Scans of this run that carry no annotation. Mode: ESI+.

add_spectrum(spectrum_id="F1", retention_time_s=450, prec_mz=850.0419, mz_values=[164.9191,184.0693,245.9367,246.9682,264.2665,431.9435,503.2099,563.9720,635.6575,655.9763,675.9859,808.0009,809.0031,850.0486], intensity_values=[7,9,19,6,6,11,6,6,6,8,17,100,7,14])

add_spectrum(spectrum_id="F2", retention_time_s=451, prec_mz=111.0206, mz_values=[78.0016,87.0049,88.0051,88.0248,89.0033,96.0101,97.0117,97.0289,97.9904,100.0145,100.0342,100.9498,106.0172,107.0133], intensity_values=[8,100,24,9,10,29,55,28,7,20,17,7,22,13])

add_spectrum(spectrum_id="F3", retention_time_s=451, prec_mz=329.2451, mz_values=[80.9485,97.1059,174.9575,193.0834,207.9847,267.0235,270.0738,281.2184,286.9715,303.0532,326.8156,327.2226,327.2746,329.2483], intensity_values=[13,15,8,12,13,8,13,17,23,8,6,10,14,100])

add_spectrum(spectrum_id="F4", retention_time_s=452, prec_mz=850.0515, mz_values=[141.0719,192.0888,193.1148,245.9323,431.9465,451.9547,461.2339,471.2647,554.2615,675.9917,684.6498,807.9492,808.0042,850.0463], intensity_values=[12,14,11,19,12,14,13,12,17,18,13,20,100,72])

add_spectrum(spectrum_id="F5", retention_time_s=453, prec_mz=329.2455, mz_values=[99.0640,102.1319,135.1113,159.1105,207.1332,241.9632,271.9641,274.8959,285.1337,285.2144,311.2658,312.2877,327.3778,329.2413], intensity_values=[8,12,11,7,6,9,7,9,6,7,6,10,14,100])

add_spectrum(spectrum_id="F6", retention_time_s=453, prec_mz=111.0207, mz_values=[87.0049,88.0037,95.9887,96.0106,96.1078,97.0094,97.0909,97.9866,98.9950,99.0110,106.0157,107.0146,108.0227], intensity_values=[100,86,25,53,24,63,26,17,39,41,81,63,20])

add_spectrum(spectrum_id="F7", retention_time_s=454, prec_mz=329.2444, mz_values=[127.0700,147.0828,147.1223,151.1449,186.1373,197.2269,209.0710,215.9234,264.9081,277.9563,286.3145,307.2023,327.2402,329.2412], intensity_values=[11,14,11,11,9,13,12,11,18,11,19,13,11,100])

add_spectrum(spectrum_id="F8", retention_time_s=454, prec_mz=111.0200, mz_values=[77.9989,79.9957,87.0059,88.0046,88.0236,96.0097,97.0101,98.0100,99.0136,101.0344,105.0137,106.0143,109.0009,109.0195], intensity_values=[12,20,100,38,17,87,44,17,98,17,20,71,15,32])

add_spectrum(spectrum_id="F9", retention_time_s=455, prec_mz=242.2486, mz_values=[83.0896,84.0849,116.0026,154.9745,159.1184,180.9856,183.1400,198.9979,199.9966,203.0977,237.0948,242.2467], intensity_values=[13,16,10,11,8,11,9,7,14,10,5,100])

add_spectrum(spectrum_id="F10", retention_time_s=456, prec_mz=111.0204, mz_values=[79.0193,87.0045,87.9985,88.0215,91.1120,96.0094,97.0073,99.0132,99.8820,100.0076,106.0149,107.0136,107.9118,109.0184], intensity_values=[14,100,20,15,16,73,49,24,5,22,43,32,8,11])

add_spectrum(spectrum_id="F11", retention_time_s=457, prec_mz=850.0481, mz_values=[204.0921,237.9460,314.2829,431.9478,446.7724,498.8871,593.9991,675.9585,776.5450,808.0040,809.0021,846.5339,848.4858,850.0466], intensity_values=[6,6,6,7,6,6,10,7,7,100,8,8,6,33])

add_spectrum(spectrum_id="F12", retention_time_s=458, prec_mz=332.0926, mz_values=[77.0092,138.9688,198.0752,226.0664,254.9863,262.9471,272.0765,293.2109,314.0862,315.0970,316.0948,330.1507,330.2584,332.0953], intensity_values=[10,17,10,9,14,12,10,15,20,10,10,10,11,100])

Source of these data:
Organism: Mus musculus
MS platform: maXis
Study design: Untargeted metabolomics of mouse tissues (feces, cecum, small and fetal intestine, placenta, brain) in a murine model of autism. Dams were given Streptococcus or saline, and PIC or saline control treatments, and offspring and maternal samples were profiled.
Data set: CalTech murine model autism study
Accession: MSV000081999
